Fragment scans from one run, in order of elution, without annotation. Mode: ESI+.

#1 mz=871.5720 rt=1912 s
249.8834 | 33; 284.0667 | 100; 373.2813 | 29; 416.5078 | 28; 418.4896 | 32; 472.4323 | 51; 537.5264 | 32; 593.2727 | 57; 594.2731 | 59; 617.0568 | 29
644.8931 | 55; 715.6425 | 28; 755.8875 | 29; 806.9410 | 45

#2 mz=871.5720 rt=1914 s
274.2363 | 40; 284.0672 | 100; 302.3459 | 38; 373.2674 | 41; 418.4705 | 41; 426.1505 | 34; 537.5039 | 37; 593.2814 | 46; 594.2765 | 98; 644.8642 | 41
715.6100 | 29; 734.9947 | 34; 767.2545 | 29; 806.9305 | 41

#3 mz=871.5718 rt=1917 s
284.0666 | 95; 329.0294 | 49; 389.4716 | 45; 472.4109 | 57; 474.0917 | 37; 537.4991 | 51; 593.2775 | 58; 594.2788 | 100; 644.8937 | 63; 666.3250 | 35
752.5538 | 36; 806.9530 | 44; 815.3568 | 34; 840.8880 | 38

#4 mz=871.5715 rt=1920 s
274.2230 | 35; 284.0670 | 94; 343.9617 | 32; 389.4701 | 30; 418.4490 | 41; 449.7634 | 30; 537.4791 | 31; 593.2733 | 48; 594.2775 | 100; 644.9105 | 46
715.5715 | 31; 725.8943 | 30; 806.9542 | 37; 822.0074 | 27

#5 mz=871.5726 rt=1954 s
249.8842 | 35; 284.0659 | 100; 314.7466 | 38; 329.0050 | 36; 389.4723 | 84; 404.7312 | 31; 418.4858 | 51; 446.1793 | 32; 472.4368 | 53; 489.7647 | 30
644.8466 | 53; 788.9594 | 38; 839.8848 | 39; 840.9080 | 33

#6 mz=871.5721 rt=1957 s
284.0666 | 100; 302.3598 | 31; 321.8030 | 29; 335.0231 | 32; 373.2816 | 37; 389.4792 | 50; 418.4892 | 34; 472.4359 | 37; 508.9437 | 28; 644.8844 | 36
790.6058 | 28; 806.9700 | 42; 820.0688 | 31; 840.8607 | 30

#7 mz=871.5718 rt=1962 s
284.0665 | 100; 327.9715 | 38; 373.3029 | 32; 389.4346 | 44; 400.1743 | 30; 418.5132 | 39; 472.4553 | 41; 537.5518 | 31; 545.0295 | 31; 603.5205 | 30
644.8398 | 71; 735.7012 | 35; 770.3992 | 35; 840.9032 | 46

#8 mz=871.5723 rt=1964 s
249.8861 | 32; 251.9028 | 40; 274.2520 | 41; 284.0663 | 100; 302.3615 | 31; 373.2892 | 33; 389.4609 | 49; 418.4942 | 38; 426.2881 | 35; 472.4397 | 32
566.1027 | 32; 644.8593 | 36; 806.9664 | 40; 840.8743 | 37

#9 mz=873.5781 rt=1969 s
251.8994 | 6; 284.0663 | 21; 302.3586 | 8; 389.4724 | 10; 418.4910 | 8; 445.3838 | 6; 472.4354 | 8; 511.4761 | 6; 537.5263 | 10; 617.0596 | 7
644.8621 | 11; 806.9586 | 7; 846.2294 | 6; 873.5768 | 100

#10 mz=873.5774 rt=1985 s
251.8900 | 5; 274.2572 | 6; 284.0663 | 20; 335.3493 | 6; 418.5099 | 6; 472.4556 | 9; 594.2789 | 7; 632.6412 | 6; 644.8303 | 7; 762.4117 | 6
818.0125 | 6; 840.8758 | 10; 870.9482 | 6; 873.5767 | 100

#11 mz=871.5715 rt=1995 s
240.0221 | 33; 279.1772 | 29; 284.0669 | 100; 389.4538 | 63; 426.2346 | 31; 487.1642 | 32; 512.1426 | 31; 595.2781 | 30; 645.1308 | 30; 705.2209 | 29
744.5105 | 33; 820.0855 | 36; 839.8617 | 35; 859.1484 | 29

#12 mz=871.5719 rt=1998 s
255.9435 | 26; 269.2893 | 25; 284.0665 | 100; 389.4651 | 76; 432.8917 | 24; 472.4292 | 36; 529.5088 | 26; 537.5096 | 38; 577.2643 | 28; 594.2704 | 36
643.1919 | 29; 644.9149 | 38; 820.0792 | 32

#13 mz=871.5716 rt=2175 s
280.9836 | 29; 284.0670 | 100; 302.3331 | 34; 334.9950 | 30; 378.3404 | 30; 389.4412 | 33; 423.8443 | 29; 472.3951 | 36; 505.1769 | 30; 560.5569 | 31
644.2050 | 31; 644.7119 | 35; 807.0164 | 40; 820.1183 | 36

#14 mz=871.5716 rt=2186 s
284.0669 | 100; 302.3607 | 32; 335.0233 | 33; 389.4593 | 57; 418.4907 | 39; 493.1286 | 30; 537.5307 | 42; 595.2844 | 33; 617.0630 | 32; 644.7949 | 52
723.2686 | 31; 757.6691 | 36; 807.0226 | 57; 839.8810 | 39

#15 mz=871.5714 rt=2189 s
279.2939 | 34; 282.0573 | 33; 284.0673 | 100; 287.8750 | 30; 302.3531 | 35; 373.2703 | 54; 389.4795 | 80; 398.8849 | 31; 418.8890 | 32; 498.5096 | 30
537.5098 | 43; 595.2847 | 53; 644.8100 | 64; 661.0545 | 30

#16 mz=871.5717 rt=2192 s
251.8764 | 33; 284.0663 | 100; 335.0061 | 35; 373.2652 | 39; 389.4631 | 86; 472.4138 | 48; 537.5027 | 34; 592.5516 | 30; 594.2715 | 31; 595.2798 | 30
617.0370 | 35; 644.8025 | 56; 654.2748 | 31; 795.1341 | 32

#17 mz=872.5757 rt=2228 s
284.0661 | 17; 371.9625 | 4; 418.4932 | 5; 472.4419 | 6; 537.5299 | 6; 583.8990 | 4; 593.2726 | 6; 594.2784 | 6; 613.1387 | 4; 644.8097 | 6
709.3324 | 4; 807.0317 | 7; 840.9374 | 5; 872.5734 | 100

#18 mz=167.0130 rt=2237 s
77.9555 | 3; 84.0951 | 3; 84.9597 | 99; 120.9711 | 3; 125.9862 | 100; 129.8661 | 3; 143.9967 | 48; 167.0127 | 5

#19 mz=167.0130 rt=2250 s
84.9598 | 98; 125.9863 | 100; 143.9968 | 45; 148.8311 | 3; 151.8687 | 4; 167.0129 | 9

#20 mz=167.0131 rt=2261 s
72.0814 | 5; 84.9598 | 100; 105.9007 | 6; 125.9863 | 90; 128.1023 | 6; 143.9969 | 38; 147.9682 | 6; 152.1734 | 5; 161.1482 | 5; 161.1822 | 7

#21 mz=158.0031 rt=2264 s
57.9563 | 3; 64.0553 | 2; 78.9972 | 9; 86.0299 | 3; 94.8576 | 3; 97.0078 | 15; 106.9921 | 31; 120.9303 | 2; 125.0026 | 17; 130.0082 | 5
145.1548 | 2; 152.1595 | 2; 154.9771 | 3; 158.0029 | 100

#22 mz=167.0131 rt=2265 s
55.0868 | 5; 59.9684 | 5; 66.9107 | 6; 70.0602 | 7; 84.9598 | 100; 95.0383 | 6; 95.9393 | 5; 104.9584 | 6; 125.9863 | 98; 132.1137 | 6
143.9969 | 36; 151.0554 | 6; 160.8259 | 5

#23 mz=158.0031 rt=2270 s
57.0887 | 2; 78.9972 | 10; 88.9650 | 2; 97.0077 | 13; 100.8610 | 2; 106.9921 | 31; 114.1263 | 2; 125.0027 | 19; 130.0081 | 7; 148.9969 | 2
158.0029 | 100

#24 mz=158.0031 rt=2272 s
65.8849 | 2; 71.0828 | 2; 76.0454 | 2; 78.9018 | 2; 78.9972 | 11; 97.0078 | 19; 102.9183 | 2; 106.9921 | 34; 115.8958 | 2; 117.9007 | 2
125.0026 | 21; 130.0079 | 7; 150.0704 | 2; 158.0029 | 100

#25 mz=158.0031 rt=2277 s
78.9971 | 12; 84.0664 | 2; 85.1203 | 2; 97.0077 | 12; 106.9921 | 31; 107.9475 | 2; 114.9711 | 2; 120.0246 | 3; 120.9809 | 2; 125.0026 | 19
130.0078 | 5; 141.8573 | 2; 148.0188 | 3; 158.0028 | 100

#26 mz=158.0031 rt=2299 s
54.9709 | 2; 78.9971 | 11; 84.9955 | 3; 90.9849 | 2; 96.0052 | 3; 97.0077 | 14; 104.0414 | 3; 106.9920 | 33; 109.9647 | 2; 125.0025 | 19
125.8586 | 3; 130.0082 | 5; 158.0028 | 100

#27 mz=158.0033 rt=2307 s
65.9079 | 3; 71.0167 | 3; 74.0531 | 3; 78.9971 | 9; 92.1258 | 3; 93.0415 | 3; 97.0078 | 12; 106.9922 | 27; 108.1030 | 3; 111.9842 | 3
125.0028 | 15; 130.0081 | 4; 135.8868 | 3; 158.0030 | 100

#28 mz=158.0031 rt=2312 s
61.9364 | 3; 78.9971 | 8; 85.0315 | 2; 97.0078 | 15; 98.8904 | 2; 106.9920 | 27; 109.8709 | 3; 112.0693 | 3; 125.0025 | 18; 128.9846 | 3
130.0081 | 3; 140.9000 | 3; 156.0204 | 3; 158.0028 | 100

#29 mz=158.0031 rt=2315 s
77.0238 | 3; 78.9971 | 11; 91.1228 | 4; 97.0077 | 19; 106.0464 | 3; 106.9679 | 3; 106.9921 | 30; 120.0232 | 4; 122.9198 | 3; 125.0026 | 19
130.0081 | 6; 143.8107 | 5; 143.8997 | 3; 158.0028 | 100

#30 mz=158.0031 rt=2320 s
59.0830 | 3; 63.9582 | 3; 78.9971 | 9; 97.0077 | 15; 106.9921 | 34; 119.9771 | 3; 120.0226 | 4; 125.0026 | 18; 130.0079 | 6; 132.0496 | 3
140.1639 | 3; 143.8131 | 3; 158.0029 | 100

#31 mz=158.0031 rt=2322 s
58.0867 | 3; 71.0168 | 4; 78.9970 | 9; 79.0155 | 3; 88.8704 | 4; 97.0076 | 20; 106.1210 | 3; 106.9921 | 35; 112.0374 | 4; 125.0026 | 18
125.1266 | 4; 130.0080 | 9; 156.0724 | 3; 158.0029 | 100

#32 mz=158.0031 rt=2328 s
67.0444 | 3; 78.9971 | 6; 95.8939 | 3; 97.0078 | 13; 106.9921 | 27; 118.1114 | 3; 125.0027 | 20; 146.0184 | 3; 150.1733 | 3; 158.0029 | 100

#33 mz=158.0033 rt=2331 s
54.9460 | 3; 55.9285 | 3; 78.9972 | 10; 88.9093 | 4; 97.0077 | 16; 106.9922 | 25; 125.0026 | 15; 130.0077 | 7; 148.1694 | 4; 158.0029 | 100

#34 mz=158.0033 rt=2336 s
50.0669 | 4; 54.9931 | 3; 68.9589 | 4; 78.9971 | 9; 86.0310 | 4; 97.0077 | 16; 106.9920 | 35; 107.9864 | 3; 111.0535 | 3; 116.0145 | 4
118.1035 | 4; 125.0026 | 19; 130.0075 | 4; 158.0028 | 100

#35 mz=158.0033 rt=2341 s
71.0782 | 4; 78.9970 | 9; 91.0796 | 4; 97.0074 | 16; 97.9908 | 4; 100.0817 | 4; 106.9919 | 29; 111.9557 | 5; 116.9720 | 4; 125.0025 | 20
125.8585 | 4; 130.0077 | 5; 143.8160 | 5; 158.0027 | 100

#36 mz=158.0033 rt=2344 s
54.9851 | 4; 78.9201 | 4; 78.9972 | 7; 80.9721 | 4; 94.0002 | 4; 97.0077 | 16; 106.9921 | 24; 119.8630 | 4; 125.0024 | 17; 143.1484 | 4
158.0029 | 100

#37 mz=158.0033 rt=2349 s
50.9387 | 4; 78.9971 | 12; 93.9795 | 3; 97.0077 | 12; 100.0335 | 3; 106.9920 | 32; 125.0026 | 21; 130.0078 | 6; 158.0028 | 100

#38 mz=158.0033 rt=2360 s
71.9144 | 4; 73.9718 | 4; 78.9970 | 10; 80.0199 | 4; 97.0077 | 17; 106.9921 | 28; 113.0019 | 4; 125.0027 | 17; 130.0084 | 7; 140.1013 | 5
143.8148 | 5; 158.0028 | 100

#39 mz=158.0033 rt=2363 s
60.8926 | 5; 78.9972 | 6; 84.9568 | 3; 97.0077 | 15; 106.9920 | 29; 125.0027 | 12; 158.0028 | 100

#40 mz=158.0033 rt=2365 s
68.9268 | 4; 78.9971 | 7; 97.0077 | 18; 106.9921 | 32; 125.0026 | 16; 126.1159 | 5; 131.0764 | 4; 133.1407 | 4; 154.1411 | 4; 158.0028 | 100

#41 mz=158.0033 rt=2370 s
53.0435 | 3; 66.0591 | 4; 78.9970 | 7; 86.9290 | 4; 97.0077 | 10; 106.9919 | 24; 115.0318 | 4; 125.0026 | 17; 135.8782 | 3; 158.0028 | 100

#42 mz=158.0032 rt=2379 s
68.9879 | 4; 71.9112 | 5; 76.9170 | 4; 78.9971 | 8; 97.0076 | 16; 97.1345 | 4; 98.8746 | 4; 102.8764 | 4; 106.9920 | 24; 116.9766 | 5
125.0025 | 19; 138.8274 | 4; 145.8641 | 4; 158.0028 | 100

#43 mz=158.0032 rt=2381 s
64.9940 | 4; 72.0611 | 5; 78.9973 | 6; 86.0901 | 4; 88.0132 | 6; 89.0308 | 6; 97.0076 | 15; 104.1219 | 4; 106.9921 | 29; 116.0938 | 5
117.8525 | 7; 125.0027 | 15; 133.8893 | 5; 158.0029 | 100

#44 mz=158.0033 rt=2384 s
66.8961 | 4; 75.1015 | 4; 78.9971 | 5; 79.0363 | 4; 97.0076 | 16; 106.9921 | 24; 125.0030 | 14; 125.8632 | 5; 130.0081 | 8; 143.8223 | 7
144.9372 | 5; 145.1404 | 5; 154.8229 | 4; 158.0029 | 100

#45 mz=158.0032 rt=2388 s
51.9856 | 3; 70.0099 | 5; 75.9613 | 5; 78.9971 | 6; 97.0077 | 13; 98.8894 | 5; 106.9920 | 24; 116.0799 | 5; 125.0024 | 23; 136.1546 | 5
146.8705 | 4; 158.0028 | 100

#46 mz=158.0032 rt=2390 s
78.9971 | 8; 83.8788 | 4; 97.0077 | 17; 106.9921 | 28; 118.8963 | 4; 125.0025 | 16; 158.0028 | 100

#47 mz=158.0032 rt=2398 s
61.0077 | 5; 71.0167 | 6; 71.0243 | 5; 89.9654 | 5; 97.0077 | 17; 103.9904 | 5; 106.9921 | 35; 107.0317 | 5; 117.8624 | 5; 125.0026 | 20
125.8555 | 6; 126.8280 | 5; 155.0786 | 6; 158.0028 | 100

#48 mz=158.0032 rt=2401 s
64.0144 | 4; 64.0721 | 5; 66.8950 | 4; 71.0023 | 4; 78.9972 | 6; 95.9114 | 4; 97.0079 | 13; 106.9921 | 25; 125.0027 | 23; 125.8359 | 8
150.1607 | 5; 158.0028 | 100

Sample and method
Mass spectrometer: LTQ Orbitrap
This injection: run type: blank
Study: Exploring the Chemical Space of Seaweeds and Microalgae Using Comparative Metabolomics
